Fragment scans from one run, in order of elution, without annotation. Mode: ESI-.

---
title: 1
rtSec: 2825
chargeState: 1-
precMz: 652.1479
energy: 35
MZ: [634.3566, 608.1633, 606.3282, 572.4156, 566.0760, 520.2662, 489.2709, 361.4161, 347.3733, 314.2775, 313.1894]
y: [30, 1000, 55, 20, 15, 12, 22, 31, 12, 37, 45]

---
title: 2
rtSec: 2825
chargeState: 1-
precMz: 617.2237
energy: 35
MZ: [605.5855, 599.1609, 597.3759, 587.2006, 573.2678, 557.9445, 557.0821, 537.3629, 536.6514, 515.2167, 497.1552, 486.1429, 485.0624, 469.1125, 467.1548, 456.1506, 454.8490, 434.3995, 424.9938, 413.1237, 407.9888, 395.0683, 383.3174, 367.1616, 364.7953, 347.1343, 302.2448, 269.2420]
y: [56, 133, 222, 203, 434, 47, 57, 70, 51, 60, 204, 71, 1000, 51, 127, 85, 53, 130, 243, 52, 47, 93, 226, 78, 121, 159, 52, 509]

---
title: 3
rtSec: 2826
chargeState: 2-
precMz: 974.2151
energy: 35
MZ: [1384.2673, 956.5693, 955.8676, 949.6569, 942.4165, 941.6116, 929.4879, 913.4865, 910.5499, 909.8179, 886.3508, 868.4990, 830.3999, 821.7612, 809.6243, 793.4658, 778.1808, 763.5206, 702.1252, 669.3721, 647.5649, 457.2719, 455.3031, 419.4124, 412.2158, 384.4291, 323.3081, 313.1930]
y: [225, 287, 354, 158, 124, 396, 171, 244, 197, 201, 154, 191, 171, 1000, 140, 132, 158, 106, 166, 132, 162, 129, 267, 137, 123, 182, 128, 231]

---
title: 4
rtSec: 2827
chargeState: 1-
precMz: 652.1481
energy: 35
MZ: [632.9462, 630.5989, 614.2822, 609.5688, 608.3219, 607.4710, 606.5585, 605.7936, 591.3157, 434.2134, 415.7451, 399.2220, 362.3062, 361.3985, 348.3250, 347.1351, 314.1735, 313.1062, 192.9661]
y: [14, 13, 13, 11, 1000, 156, 72, 76, 11, 13, 17, 11, 10, 93, 14, 26, 93, 177, 32]

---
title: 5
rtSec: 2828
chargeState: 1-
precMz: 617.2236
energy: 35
MZ: [599.3932, 597.4932, 575.5815, 573.2552, 571.3574, 552.9250, 537.2512, 497.1918, 486.2518, 485.2019, 483.9645, 467.0555, 455.1417, 433.1244, 426.3054, 425.0266, 415.0654, 399.4531, 396.9476, 395.0428, 383.0630, 347.2477, 280.8650, 279.1570, 269.1395, 257.0443, 255.1772, 227.2278]
y: [154, 157, 45, 289, 83, 57, 106, 88, 48, 1000, 47, 222, 114, 218, 58, 310, 43, 54, 61, 52, 326, 86, 51, 68, 397, 58, 170, 114]

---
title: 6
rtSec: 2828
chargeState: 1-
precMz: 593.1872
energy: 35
MZ: [575.3348, 563.3059, 545.2480, 501.4081, 341.2403, 299.1447, 284.0698]
y: [27, 1000, 13, 11, 22, 235, 39]

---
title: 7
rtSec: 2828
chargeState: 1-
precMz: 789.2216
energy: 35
MZ: [771.4184, 770.2614, 745.1183, 742.9194, 741.3192, 701.4046, 700.4341, 699.7166, 693.3642, 669.4193, 665.2510, 647.3288, 607.4052, 593.2634, 592.2238, 591.2476, 561.2305, 559.2341, 515.2519, 431.1882, 417.2908, 399.1514, 357.2303, 339.2261, 327.2671, 324.1440, 309.3322, 285.1304]
y: [300, 22, 25, 149, 65, 60, 152, 30, 67, 305, 59, 104, 34, 974, 1000, 474, 32, 53, 20, 49, 527, 581, 72, 157, 100, 19, 33, 27]

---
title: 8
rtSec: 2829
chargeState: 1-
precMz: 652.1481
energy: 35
MZ: [634.2290, 633.2474, 608.2253, 607.2086, 606.1760, 605.2560, 590.7551, 572.3171, 563.3049, 556.1271, 537.2833, 475.2554, 457.1632, 362.3414, 361.4032, 347.3810, 315.0689, 314.1535, 313.2036, 289.1843, 193.1444]
y: [14, 20, 1000, 190, 118, 17, 11, 14, 12, 14, 14, 13, 11, 23, 32, 25, 13, 123, 367, 10, 30]

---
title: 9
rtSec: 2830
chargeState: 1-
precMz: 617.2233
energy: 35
MZ: [599.3858, 597.3000, 587.1660, 585.2648, 583.4084, 580.4117, 578.9129, 573.4346, 557.4527, 555.0634, 545.4344, 539.5875, 537.1647, 485.0000, 467.1328, 460.0242, 455.1937, 424.9935, 422.5168, 418.4329, 399.1533, 398.4572, 395.2061, 383.1153, 367.0045, 269.3067, 255.0902, 213.0938]
y: [296, 182, 253, 62, 66, 57, 122, 428, 83, 67, 58, 86, 73, 1000, 74, 80, 60, 166, 61, 84, 114, 60, 161, 174, 56, 124, 196, 69]

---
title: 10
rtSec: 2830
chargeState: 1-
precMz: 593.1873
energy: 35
MZ: [575.3892, 563.3687, 545.1354, 501.2370, 341.1755, 299.1786, 284.0819]
y: [36, 1000, 14, 11, 20, 241, 43]

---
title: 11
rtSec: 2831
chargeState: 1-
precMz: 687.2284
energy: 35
MZ: [670.2965, 669.3214, 658.3126, 657.3143, 642.2879, 563.3409, 526.3499, 525.3782, 508.2903, 507.2133, 464.3156, 463.2134, 360.8576, 358.3174, 357.2813, 345.2661, 332.1661, 331.1996, 312.2189, 311.0986, 297.2318, 296.1548, 283.1664]
y: [456, 368, 439, 585, 14, 13, 18, 15, 52, 106, 46, 115, 11, 12, 12, 14, 17, 35, 275, 1000, 21, 21, 17]

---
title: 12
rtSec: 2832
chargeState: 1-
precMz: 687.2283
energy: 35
MZ: [670.3203, 669.2811, 658.2676, 657.2897, 563.2574, 526.2302, 525.0440, 508.2993, 507.2888, 464.3148, 463.2090, 357.3035, 345.1000, 332.1447, 331.2061, 327.3351, 312.2289, 311.1260, 297.2703, 296.2202]
y: [271, 379, 377, 667, 14, 12, 21, 22, 79, 43, 135, 14, 16, 19, 41, 15, 248, 1000, 15, 14]

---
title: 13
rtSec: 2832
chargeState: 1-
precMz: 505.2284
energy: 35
MZ: [487.3495, 461.3023, 459.2426, 415.4005, 373.2574, 355.2268, 329.2111, 233.0372, 160.8861]
y: [253, 130, 48, 32, 1000, 45, 117, 21, 37]

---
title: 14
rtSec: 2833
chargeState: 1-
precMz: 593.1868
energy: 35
MZ: [575.3663, 563.3072, 545.2033, 501.3465, 397.2126, 341.1717, 299.2152, 284.0574]
y: [46, 1000, 16, 11, 16, 16, 347, 62]

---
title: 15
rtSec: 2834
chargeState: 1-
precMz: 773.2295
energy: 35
MZ: [755.3312, 754.2821, 743.0182, 741.3055, 729.3593, 727.5545, 725.3071, 699.3397, 688.1943, 687.2092, 683.4672, 679.7126, 669.3033, 657.3104, 653.0989, 597.1916, 581.5647, 577.3851, 563.4199, 547.2874, 525.2195, 479.2315, 471.1306, 417.3723, 407.4457, 361.1711, 345.0104, 308.2717]
y: [1000, 156, 390, 98, 602, 312, 139, 226, 96, 193, 83, 157, 103, 87, 85, 77, 84, 495, 333, 109, 134, 114, 96, 75, 138, 308, 72, 150]

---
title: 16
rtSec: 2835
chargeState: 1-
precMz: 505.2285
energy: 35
MZ: [487.2777, 461.1979, 459.3363, 429.0738, 419.2742, 415.3076, 373.2665, 355.2188, 329.3310, 233.0337, 211.1381, 161.0291]
y: [203, 102, 38, 11, 11, 27, 1000, 60, 110, 17, 18, 22]

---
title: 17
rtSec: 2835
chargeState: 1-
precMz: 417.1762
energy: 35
MZ: [403.1707, 402.1722, 399.4027, 397.4701, 388.9034, 381.0013, 373.1688, 371.6799, 371.0552, 367.0706, 357.3471, 343.1859, 342.3321, 327.2384, 311.1849, 297.2563, 252.9781, 243.1632, 241.0930, 239.0618, 219.2093, 215.0397, 153.1433, 137.0221, 136.1009]
y: [15, 16, 54, 26, 55, 16, 76, 10, 1000, 21, 44, 19, 19, 14, 11, 26, 21, 48, 517, 20, 16, 24, 26, 10, 11]

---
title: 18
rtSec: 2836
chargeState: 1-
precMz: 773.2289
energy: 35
MZ: [755.1805, 753.4069, 750.3765, 742.4090, 729.3143, 728.4199, 727.2589, 725.2463, 713.0933, 711.3945, 699.1598, 687.2542, 684.3831, 683.4398, 677.2863, 627.1788, 625.1078, 621.5271, 579.1631, 577.2598, 564.7698, 513.0882, 417.3101, 361.3034, 339.1789, 308.1804, 282.2043, 281.2324]
y: [1000, 125, 137, 113, 382, 506, 267, 198, 147, 201, 138, 161, 152, 176, 105, 133, 105, 140, 114, 567, 203, 178, 121, 245, 221, 188, 108, 132]

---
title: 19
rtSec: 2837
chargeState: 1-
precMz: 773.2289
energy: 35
MZ: [757.1945, 755.4263, 751.8209, 744.5521, 742.0652, 730.1363, 729.0978, 726.9702, 712.1193, 697.3380, 694.5021, 692.4371, 690.5545, 688.3823, 683.8754, 671.5308, 657.0428, 642.1716, 640.2313, 590.1967, 563.4371, 552.6874, 492.2975, 431.0943, 401.2673, 399.0450, 361.2762, 357.3344]
y: [298, 231, 393, 347, 209, 1000, 267, 151, 298, 337, 176, 367, 229, 638, 194, 229, 317, 265, 208, 200, 249, 155, 292, 504, 266, 317, 285, 414]

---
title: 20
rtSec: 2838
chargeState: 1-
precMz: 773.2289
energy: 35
MZ: [755.4925, 754.4477, 742.4721, 729.4163, 728.4227, 727.1014, 711.4140, 687.3040, 685.3180, 673.1880, 664.2855, 655.5201, 622.3173, 611.4222, 593.4778, 577.3425, 564.9370, 553.2186, 547.4818, 451.3334, 439.4081, 435.5256, 433.2323, 431.2214, 429.9189, 427.3138, 400.1941, 361.1685]
y: [688, 360, 442, 1000, 631, 445, 325, 724, 202, 272, 210, 174, 251, 526, 198, 670, 268, 297, 401, 180, 206, 330, 268, 230, 242, 242, 190, 736]

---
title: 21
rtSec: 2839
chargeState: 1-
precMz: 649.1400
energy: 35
MZ: [633.3991, 630.4017, 619.9799, 617.0865, 609.3904, 607.2828, 605.4880, 591.2982, 579.2354, 531.2702, 529.5860, 519.0753, 517.5585, 499.3009, 489.3676, 471.4727, 451.4661, 361.3661, 341.2861, 337.2736, 333.0181, 315.3055, 313.1848, 299.0477, 265.1292, 255.1094, 215.0388, 193.1863]
y: [196, 48, 108, 59, 88, 147, 99, 44, 35, 53, 57, 88, 39, 67, 59, 39, 39, 67, 38, 38, 43, 106, 1000, 40, 156, 61, 131, 136]

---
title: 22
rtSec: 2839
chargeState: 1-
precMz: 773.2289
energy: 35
MZ: [756.3669, 755.1663, 744.4357, 742.4935, 738.2614, 730.3807, 729.5374, 699.9999, 694.1362, 688.3337, 686.2155, 646.2569, 624.0583, 612.5033, 605.4982, 598.4490, 593.5985, 581.3815, 579.4175, 577.4636, 575.0659, 565.0724, 463.5220, 445.9625, 421.9387, 361.3548, 356.9121, 244.8019]
y: [481, 132, 290, 117, 578, 216, 1000, 287, 127, 66, 62, 149, 90, 217, 128, 192, 180, 59, 249, 262, 73, 141, 130, 100, 90, 59, 127, 104]

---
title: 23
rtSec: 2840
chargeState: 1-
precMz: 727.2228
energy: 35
MZ: [709.2578, 708.6138, 697.3491, 695.1136, 691.2651, 683.4231, 682.6393, 667.0467, 653.3366, 637.4179, 632.3091, 631.2709, 607.2982, 589.2915, 587.2796, 577.4355, 565.3842, 564.7385, 550.4133, 547.2535, 535.5443, 534.9197, 517.3636, 515.3405, 397.1677, 386.6617, 383.2870, 369.2570]
y: [195, 84, 97, 47, 41, 56, 39, 41, 25, 47, 19, 21, 381, 35, 21, 64, 1000, 50, 20, 389, 69, 44, 92, 55, 22, 19, 34, 36]

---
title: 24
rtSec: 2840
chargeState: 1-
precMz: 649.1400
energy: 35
MZ: [605.2130]
y: [1000]

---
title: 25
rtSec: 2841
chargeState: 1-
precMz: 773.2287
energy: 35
MZ: [756.0939, 755.3987, 729.4688, 727.8292, 712.5679, 711.2072, 700.4317, 693.9109, 688.0250, 686.4697, 682.2120, 652.4239, 646.3215, 624.2534, 597.4768, 577.1688, 566.3265, 534.3588, 479.3107, 464.8297, 449.1552, 430.9162, 418.7349, 417.1953, 413.3813, 399.3764, 341.3039, 311.2698]
y: [809, 478, 291, 354, 226, 307, 181, 834, 1000, 296, 289, 283, 298, 381, 682, 236, 215, 408, 207, 304, 465, 272, 159, 184, 257, 161, 316, 185]

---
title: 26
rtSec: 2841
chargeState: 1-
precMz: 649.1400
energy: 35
MZ: [633.2556, 618.9613, 607.3162, 606.0820, 591.6664, 570.6867, 555.5643, 531.5211, 521.4321, 514.2363, 505.3056, 475.4847, 474.5570, 471.4490, 417.3088, 414.5007, 375.1598, 361.3718, 336.8975, 327.3421, 321.0838, 313.1115, 311.1345, 291.3567, 253.9305, 219.0321, 193.0104]
y: [274, 52, 324, 187, 27, 158, 112, 36, 83, 57, 81, 145, 46, 60, 240, 53, 38, 63, 146, 115, 23, 1000, 108, 81, 48, 46, 74]

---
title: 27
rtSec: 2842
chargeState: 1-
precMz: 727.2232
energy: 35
MZ: [709.3708, 708.7153, 702.5738, 697.2438, 691.5130, 690.8111, 683.3477, 667.1662, 652.5256, 647.5303, 637.3470, 607.1995, 565.2554, 550.4153, 549.0703, 547.2845, 535.3168, 517.2808, 503.3808, 489.5163, 473.4248, 431.4386, 389.4177, 369.2297, 355.2431, 329.1824, 313.2502, 257.1662]
y: [104, 29, 20, 178, 47, 51, 63, 28, 45, 28, 61, 342, 1000, 29, 90, 479, 159, 124, 26, 19, 50, 40, 33, 46, 27, 19, 31, 20]

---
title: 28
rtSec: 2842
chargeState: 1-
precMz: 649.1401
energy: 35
MZ: [631.3174, 630.2629, 605.2787, 602.3797, 561.1354, 478.0013, 472.3284, 356.2440]
y: [22, 11, 1000, 12, 10, 17, 13, 24]

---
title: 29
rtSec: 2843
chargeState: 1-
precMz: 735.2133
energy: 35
MZ: [717.3438, 691.3738, 675.2130, 657.3090, 563.2312, 545.2285, 465.2501, 431.2236, 269.0761]
y: [142, 11, 36, 32, 1000, 325, 38, 14, 153]

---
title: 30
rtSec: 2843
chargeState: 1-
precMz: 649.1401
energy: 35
MZ: [632.3309, 631.4069, 620.5535, 609.6444, 607.5196, 606.2245, 604.0096, 592.6519, 565.4753, 563.2822, 561.3637, 530.2203, 517.4723, 505.5403, 504.8251, 495.0972, 487.4738, 473.1166, 453.9950, 415.3877, 397.3925, 380.3538, 357.4051, 356.4343, 335.1372, 249.2916]
y: [101, 405, 39, 145, 137, 1000, 110, 224, 56, 21, 28, 39, 96, 141, 150, 48, 90, 154, 61, 105, 85, 120, 61, 157, 112, 40]

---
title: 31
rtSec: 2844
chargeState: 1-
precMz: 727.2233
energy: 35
MZ: [709.4455, 708.8091, 697.1906, 690.5835, 683.3289, 667.3515, 665.0178, 637.3071, 619.1788, 607.2588, 589.3245, 565.2018, 551.4946, 550.4549, 549.1823, 547.2818, 535.3254, 517.2115, 514.4171, 513.4897, 505.1021, 503.1624, 473.3125, 373.1432, 371.1911, 361.3424, 329.1761, 265.1675]
y: [101, 65, 163, 33, 76, 94, 37, 27, 81, 438, 21, 1000, 39, 140, 49, 312, 129, 110, 31, 22, 50, 30, 24, 22, 32, 39, 25, 21]

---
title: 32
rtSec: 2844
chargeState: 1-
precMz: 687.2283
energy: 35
MZ: [669.2278, 657.2573, 563.3227, 507.3464, 463.2792, 345.1857, 331.1733, 311.1147, 297.2141, 296.1740, 283.2018]
y: [971, 728, 36, 43, 132, 18, 63, 1000, 21, 17, 29]

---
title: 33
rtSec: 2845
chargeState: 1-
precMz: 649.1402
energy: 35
MZ: [605.7941, 605.1619]
y: [16, 1000]

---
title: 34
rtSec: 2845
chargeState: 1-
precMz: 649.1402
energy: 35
MZ: [631.2678, 619.8527, 606.3859, 605.3686, 603.6174, 591.4642, 590.3036, 588.8970, 587.4071, 565.4211, 547.2446, 543.6901, 517.6307, 515.5361, 513.1292, 497.3733, 445.3781, 439.3120, 334.1191, 313.2215, 235.0469]
y: [278, 186, 1000, 192, 150, 87, 160, 95, 109, 63, 35, 115, 29, 32, 121, 60, 90, 57, 82, 60, 79]

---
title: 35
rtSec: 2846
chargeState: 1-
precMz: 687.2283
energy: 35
MZ: [669.3041, 657.2664, 563.3168, 525.3409, 507.2274, 463.1992, 345.2956, 331.2585, 311.2141, 301.3326, 297.1261, 296.2013]
y: [833, 735, 41, 17, 15, 133, 22, 71, 1000, 11, 27, 20]

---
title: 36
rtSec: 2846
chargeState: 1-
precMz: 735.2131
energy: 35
MZ: [717.3110, 675.2549, 657.3653, 564.4291, 563.2744, 545.3095, 465.2540, 431.2581, 269.0599]
y: [125, 21, 46, 11, 1000, 288, 30, 13, 166]

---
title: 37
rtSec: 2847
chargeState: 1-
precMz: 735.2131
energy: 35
MZ: [718.3422, 717.2538, 676.3842, 675.1544, 658.2180, 657.2405, 615.2740, 564.3636, 563.2842, 546.3198, 545.2595, 466.3812, 465.3519, 431.2178, 270.2021, 269.1371]
y: [134, 108, 24, 32, 34, 35, 12, 730, 1000, 203, 239, 21, 34, 13, 76, 239]

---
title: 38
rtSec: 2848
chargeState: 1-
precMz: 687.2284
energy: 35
MZ: [669.2891, 657.3443, 563.3061, 525.3831, 507.3373, 463.2582, 361.1060, 345.1704, 331.1778, 311.1398, 297.1392, 296.0800, 283.2560]
y: [918, 612, 35, 21, 26, 138, 11, 15, 71, 1000, 25, 19, 20]

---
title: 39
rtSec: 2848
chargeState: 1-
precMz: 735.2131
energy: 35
MZ: [718.3675, 717.2866, 676.2962, 675.0988, 658.3071, 657.2055, 616.2964, 564.2524, 563.2638, 546.3253, 545.2778, 466.3215, 465.2413, 270.1776, 269.0750]
y: [198, 76, 51, 29, 40, 42, 15, 1000, 897, 279, 204, 29, 38, 110, 239]

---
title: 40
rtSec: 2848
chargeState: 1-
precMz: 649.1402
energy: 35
MZ: [632.1958, 631.2847, 621.1135, 608.6953, 606.4608, 605.7236, 604.7117, 600.3115, 590.5683, 554.2608, 544.4920, 521.2914, 519.4035, 500.3754, 495.5399, 485.3223, 481.4971, 473.2974, 427.7055, 402.2225, 397.1777, 396.1251, 380.1884, 369.2443, 355.3813, 337.2667, 335.4017, 264.2905]
y: [1000, 340, 177, 101, 587, 114, 52, 46, 188, 81, 101, 45, 82, 55, 52, 50, 378, 78, 49, 251, 129, 87, 318, 69, 33, 139, 218, 213]

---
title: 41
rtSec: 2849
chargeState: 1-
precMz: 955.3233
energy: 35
MZ: [937.6633, 936.5542, 935.3657, 911.5598, 907.3102, 883.2061, 867.8677, 832.5617, 811.2759, 793.3244, 761.3060, 735.5823, 734.8148, 645.4437, 617.5595, 609.6461, 607.4559, 605.1894, 590.9040, 553.4965, 540.1630, 539.0494, 475.2038, 468.4662, 463.3414, 455.4503, 403.2379, 313.2215]
y: [260, 53, 146, 626, 57, 177, 60, 67, 87, 1000, 184, 65, 51, 74, 58, 80, 175, 47, 62, 78, 59, 53, 74, 35, 54, 137, 52, 207]

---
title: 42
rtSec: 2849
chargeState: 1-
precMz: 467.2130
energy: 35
MZ: [449.3845, 448.7010, 433.2420, 431.1568, 422.8687, 421.1772, 412.3907, 407.2491, 405.2466, 404.0653, 391.3228, 375.0894, 349.3434, 331.0754, 303.2796, 291.2729, 243.0147, 207.0613, 193.0614, 183.2148, 178.8448, 174.9938, 162.9201, 161.0073, 158.8311, 157.0520, 150.8795, 145.1007]
y: [1000, 59, 37, 326, 29, 138, 41, 727, 167, 32, 31, 28, 129, 52, 66, 996, 56, 18, 36, 37, 18, 306, 65, 239, 42, 107, 20, 35]

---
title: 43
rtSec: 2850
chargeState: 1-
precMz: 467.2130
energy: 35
MZ: [450.1707, 449.4088, 438.2298, 431.2637, 423.3341, 420.9547, 419.3619, 407.2887, 405.3148, 387.1041, 361.2769, 349.2497, 337.1794, 331.0350, 304.3291, 303.0947, 302.1475, 291.2760, 273.1789, 255.1978, 243.1595, 233.0725, 200.9920, 175.0107, 173.1548, 160.9421, 159.0447, 157.0690]
y: [18, 1000, 44, 358, 72, 64, 77, 737, 237, 109, 32, 142, 35, 21, 18, 59, 15, 844, 28, 40, 32, 21, 54, 440, 41, 118, 34, 157]

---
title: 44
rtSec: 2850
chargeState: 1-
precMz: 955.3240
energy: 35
MZ: [939.9406, 937.5270, 936.7922, 932.8655, 925.6257, 911.4064, 910.4080, 907.1796, 883.5004, 877.2840, 865.3076, 855.3132, 793.3163, 792.6933, 690.5709, 684.2161, 667.2337, 655.4931, 651.0138, 641.6755, 573.1992, 522.2155, 453.1241, 413.1680, 409.1611, 384.1681, 359.1555, 331.2257]
y: [340, 92, 41, 134, 81, 884, 109, 87, 279, 144, 49, 42, 1000, 84, 145, 34, 95, 115, 34, 83, 45, 84, 50, 70, 43, 83, 34, 194]

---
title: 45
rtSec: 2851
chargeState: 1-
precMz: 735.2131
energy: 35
MZ: [718.3589, 717.4930, 676.3450, 658.4069, 657.6318, 564.2576, 563.3026, 546.2591, 545.2492, 466.3766, 465.3179, 270.1760, 269.1059]
y: [153, 39, 44, 36, 12, 1000, 566, 270, 134, 24, 16, 107, 194]

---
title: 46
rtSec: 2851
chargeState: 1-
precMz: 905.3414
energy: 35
MZ: [887.4426, 886.4592, 875.4982, 874.6660, 869.3474, 857.4902, 843.4804, 537.3450, 321.2291]
y: [1000, 279, 34, 15, 27, 42, 32, 45, 12]

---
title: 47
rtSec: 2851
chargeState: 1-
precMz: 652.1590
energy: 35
MZ: [633.4804, 617.1033, 616.2389, 608.9076, 608.2239, 606.3246, 591.2260, 557.4472, 551.3111, 537.5233, 522.2847, 490.2681, 489.4364, 475.5675, 429.1365, 341.2059, 326.8557, 209.0000, 192.9833]
y: [49, 25, 17, 18, 1000, 167, 50, 19, 27, 21, 27, 36, 23, 12, 30, 15, 19, 23, 15]

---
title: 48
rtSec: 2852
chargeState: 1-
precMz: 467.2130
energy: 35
MZ: [449.3384, 433.2044, 431.2813, 423.2804, 421.5072, 407.2849, 405.3610, 390.6807, 387.2022, 357.2353, 349.2213, 331.0836, 291.2224, 275.1271, 273.2404, 267.2585, 243.0580, 237.1440, 225.0455, 196.9690, 174.9747, 160.9958, 158.9127, 157.0484, 142.9358]
y: [1000, 10, 387, 111, 34, 811, 197, 44, 113, 18, 194, 59, 761, 13, 12, 12, 12, 31, 68, 46, 522, 245, 44, 88, 48]

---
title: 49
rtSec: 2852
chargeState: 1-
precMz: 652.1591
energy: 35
MZ: [634.6619, 633.4265, 608.3459, 607.2883, 606.1985, 605.0146, 522.3387, 521.4255, 489.3931, 417.0922, 256.2125]
y: [13, 24, 1000, 274, 248, 52, 15, 44, 13, 11, 16]

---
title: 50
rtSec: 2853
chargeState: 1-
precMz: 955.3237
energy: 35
MZ: [937.5261, 936.3172, 935.3144, 925.3162, 924.1163, 923.1797, 911.4359, 883.3613, 869.3909, 833.2183, 821.8417, 805.7952, 793.4158, 779.2561, 736.7240, 735.2475, 685.1752, 681.8945, 655.5020, 627.3850, 599.2365, 597.6006, 563.4302, 411.6686, 397.2451, 387.3251, 364.2936, 325.2527]
y: [98, 30, 109, 37, 90, 22, 1000, 508, 24, 86, 27, 60, 355, 152, 55, 68, 20, 52, 61, 20, 98, 38, 37, 35, 27, 26, 68, 51]

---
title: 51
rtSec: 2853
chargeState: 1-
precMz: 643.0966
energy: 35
MZ: [563.3095, 373.0793, 341.2745, 269.1494]
y: [39, 1000, 10, 71]

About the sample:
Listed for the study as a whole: Petroselinum crispum, blank sample
Mass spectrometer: LTQ-FT (Thermo Fisher Scientific)
Sample: cultivar: Paramount; tissue: root; organism: Petroselinum crispum
Title: LC-MS analysis of parsley
Repository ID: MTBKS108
